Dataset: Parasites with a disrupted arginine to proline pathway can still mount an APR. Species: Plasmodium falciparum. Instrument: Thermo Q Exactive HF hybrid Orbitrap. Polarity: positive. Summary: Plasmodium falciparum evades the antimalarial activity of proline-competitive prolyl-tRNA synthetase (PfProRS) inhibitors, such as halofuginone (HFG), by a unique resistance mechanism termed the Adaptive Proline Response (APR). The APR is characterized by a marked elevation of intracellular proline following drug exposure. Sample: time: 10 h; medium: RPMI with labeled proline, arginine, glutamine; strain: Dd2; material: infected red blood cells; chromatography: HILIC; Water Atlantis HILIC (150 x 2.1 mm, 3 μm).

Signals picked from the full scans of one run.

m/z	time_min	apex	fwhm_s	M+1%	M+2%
123.117	1.86	5.3e5	3	-	-
287.273	1.86	4.9e5	2	20	-
299.272	1.86	4.2e5	2	-	-
193.195	1.86	4.0e5	2	-	-
399.325	1.86	4.0e5	5	36	-
198.185	1.86	3.1e6	2	-	-
409.330	1.86	2.4e6	2	28	6
147.117	1.86	1.6e6	2	14	-
95.085	1.86	1.2e6	3	-	-
367.335	1.86	9.0e5	3	17	-
421.316	1.86	5.7e5	3	22	-
569.316	1.86	4.4e5	3	-	-
449.148	1.87	6.3e5	4	19	-
462.202	1.87	4.0e5	4	30	-
277.128	1.88	1.0e6	7	-	-
620.596	1.90	2.5e6	4	-	-
746.676	1.90	2.0e6	3	43	13
723.599	1.90	1.6e6	3	46	14
644.596	1.90	1.4e6	3	47	-
602.586	1.90	8.9e5	4	47	9
674.643	1.90	7.4e5	4	50	-
672.628	1.90	7.0e5	3	43	-
77.957	1.90	6.2e5	2	-	-
634.612	1.90	5.9e5	3	53	9
626.586	1.90	5.2e5	3	43	-
78.068	1.90	4.7e5	3	-	-
71.844	1.90	4.3e5	3	-	-
72.069	1.90	4.1e5	2	-	-
668.594	1.90	4.1e5	5	40	-
77.956	1.91	9.8e5	2	-	-
267.171	1.92	3.7e6	3	14	-
621.600	1.92	1.1e6	4	15	-
211.109	1.92	8.3e5	4	9	-
98.984	1.92	1.3e6	5	-	-
618.581	1.93	6.1e5	3	37	-
432.191	1.93	5.0e5	5	33	-
125.090	1.94	1.3e6	5	-	-
100.076	1.94	2.3e6	5	-	-
417.335	1.94	1.2e6	4	26	-
435.346	1.94	5.2e5	4	28	-
564.534	1.95	7.8e5	3	43	-
641.259	1.95	6.8e5	11	-	-
566.550	1.95	6.5e5	3	43	-
135.080	1.95	1.3e6	1	-	-
536.503	1.96	8.1e5	3	42	-
289.273	1.96	4.2e5	4	22	-
493.217	1.96	4.1e5	3	30	-
520.508	1.97	3.6e6	2	36	7
265.003	1.97	1.9e6	2	-	-
433.330	1.97	8.9e5	4	35	-
107.085	1.97	8.3e5	1	-	-
560.500	1.97	5.5e5	2	33	-
518.493	1.97	4.2e5	2	39	-
451.341	1.97	4.1e5	4	22	-
437.192	1.97	3.1e6	3	24	4
100.075	1.97	2.5e6	2	-	-
163.075	1.97	6.4e5	5	14	-
239.127	1.97	4.8e5	6	-	-
510.487	1.97	4.2e5	3	31	-
146.060	1.98	7.6e5	5	13	-
637.623	1.98	7.0e5	4	46	11
102.128	1.98	1.9e6	4	-	-
107.085	1.98	1.3e6	1	13	-
195.088	1.98	8.8e5	4	10	-
91.054	1.99	1.2e6	4	10	-
103.801	1.99	9.1e5	4	-	-
103.802	1.99	7.9e5	4	-	-
133.065	1.99	6.9e5	7	12	-
108.058	1.99	5.2e5	4	-	-
108.059	1.99	4.3e5	4	-	-
295.117	1.99	1.4e6	4	18	-
397.200	1.99	1.4e6	4	29	-
275.257	2.00	4.1e5	4	-	-
107.085	2.00	1.2e6	3	-	-
404.219	2.01	5.0e5	3	-	-
226.180	2.01	2.7e6	3	17	-
228.195	2.01	2.5e6	3	14	-
244.190	2.01	1.7e6	3	13	-
74.096	2.01	1.2e6	7	-	-
488.300	2.01	5.9e5	4	35	-
209.153	2.01	5.3e5	8	-	-
208.169	2.01	4.8e5	3	-	-
431.383	2.01	4.0e5	3	26	-
247.226	2.02	7.1e5	3	-	-
611.248	2.02	5.1e5	5	41	-
420.346	2.02	7.6e5	3	35	-
432.252	2.02	5.4e5	4	41	-
367.335	2.02	4.9e5	3	32	-
409.330	2.02	1.1e6	6	-	-
478.196	2.02	7.6e5	3	32	-
538.483	2.02	7.0e5	4	35	-
194.117	2.02	6.0e5	4	-	-
271.107	2.03	2.9e6	3	15	-
102.128	2.03	2.3e6	10	8	-
192.138	2.03	1.8e6	3	13	-
74.096	2.03	1.2e6	11	-	-
237.992	2.05	6.7e5	4	-	-
364.341	2.05	4.1e5	4	-	-
310.061	2.05	2.5e6	4	6	-
354.336	2.05	1.0e6	3	29	-
390.312	2.05	8.4e5	3	25	33
369.078	2.05	6.2e5	4	24	-
223.976	2.05	4.6e5	4	-	-
283.050	2.05	4.0e5	3	-	-
196.170	2.06	3.3e6	22	-	-
287.138	2.06	1.9e6	3	17	-
284.294	2.06	8.2e5	3	19	-
429.190	2.06	4.0e6	3	29	5
297.133	2.06	1.5e6	5	17	-
350.326	2.06	9.7e5	3	25	107
474.248	2.06	9.2e5	2	31	-
333.299	2.06	6.0e5	2	22	-
294.227	2.06	8.2e5	3	18	-
224.092	2.06	8.0e5	3	12	-
249.206	2.06	8.0e5	2	-	-
228.232	2.06	6.0e5	3	-	-
445.185	2.07	1.7e6	3	25	-
717.613	2.07	1.5e6	3	48	12
277.200	2.07	9.3e5	2	15	-
171.138	2.07	8.2e5	3	-	-
336.310	2.07	1.4e6	2	20	-
100.076	2.08	3.0e6	17	-	-
462.212	2.08	1.7e6	3	28	-
319.284	2.08	9.5e5	2	20	-
329.149	2.08	1.4e6	5	19	-
75.737	2.08	5.5e5	2	-	-
322.294	2.08	5.2e5	2	-	-
256.263	2.08	4.8e5	2	-	-
305.268	2.08	4.3e5	2	-	-
291.252	2.09	1.4e6	2	16	-
308.279	2.09	1.4e6	2	20	-
394.352	2.09	5.3e5	2	-	-
233.174	2.09	5.2e5	2	-	-
200.201	2.09	4.6e5	2	-	-
123.081	2.10	1.7e6	4	-	-
235.190	2.10	1.4e6	2	-	-
293.195	2.10	9.1e5	2	-	-
101.060	2.10	9.0e5	2	-	-
336.325	2.10	7.4e5	2	31	-
235.154	2.10	7.1e5	2	-	-
183.102	2.10	6.4e5	3	-	-
141.091	2.10	5.2e5	4	-	-
225.148	2.10	5.2e5	4	-	-
277.237	2.10	5.1e5	2	-	-
279.180	2.10	4.9e5	2	-	-
343.164	2.10	4.8e5	3	-	-
494.192	2.10	4.6e5	2	-	-
380.336	2.10	4.6e5	2	-	-
326.305	2.10	3.6e6	2	22	-
333.144	2.10	3.0e6	2	19	-
163.133	2.10	2.9e6	2	9	6
448.232	2.10	2.7e6	2	26	-
183.078	2.10	2.5e6	2	-	-
279.093	2.10	2.5e6	2	18	-
431.206	2.10	2.3e6	2	27	-
195.088	2.10	2.3e6	3	8	-
198.076	2.10	1.9e6	2	-	-
214.180	2.10	1.7e6	2	15	-
345.144	2.10	1.5e6	2	19	-
317.112	2.10	1.4e6	2	20	-
272.112	2.10	1.3e6	2	13	-
172.169	2.10	1.2e6	2	-	-
240.123	2.10	1.2e6	2	13	-
347.159	2.10	1.1e6	2	24	-
282.279	2.10	9.7e5	2	18	-
700.571	2.10	9.7e5	2	47	-
319.128	2.10	9.5e5	2	-	-
359.123	2.10	9.1e5	2	24	-
391.149	2.10	8.7e5	2	-	-
324.289	2.10	8.7e5	2	20	-
211.169	2.10	8.6e5	2	-	-
172.133	2.10	8.3e5	4	-	-
193.159	2.10	7.9e5	2	-	-
97.065	2.10	7.5e5	7	-	-
298.273	2.10	7.5e5	2	20	-
377.170	2.10	7.1e5	2	-	-
331.128	2.10	7.0e5	2	-	-
337.115	2.10	6.9e5	1	-	-
379.149	2.10	6.9e5	2	-	-
211.133	2.10	6.5e5	8	-	-
95.085	2.10	6.4e5	3	-	-
109.101	2.10	6.4e5	3	-	-
256.227	2.10	6.4e5	2	-	-
153.077	2.10	6.3e5	6	-	-
377.134	2.10	6.3e5	2	-	-
115.075	2.10	6.2e5	4	-	-
225.196	2.10	5.9e5	2	-	-
313.118	2.10	5.9e5	2	-	-
314.305	2.10	5.8e5	2	22	-
155.106	2.10	5.7e5	4	-	-
348.289	2.10	5.6e5	2	-	-
107.070	2.10	5.6e5	3	-	-
230.175	2.10	5.6e5	2	-	-
194.118	2.10	5.4e5	2	-	-
368.263	2.10	5.4e5	2	-	-
200.164	2.10	5.2e5	2	-	-
169.086	2.10	5.1e5	5	-	-
297.123	2.10	5.1e5	2	-	-
476.264	2.10	4.8e5	2	-	-
121.101	2.10	4.7e5	3	-	-
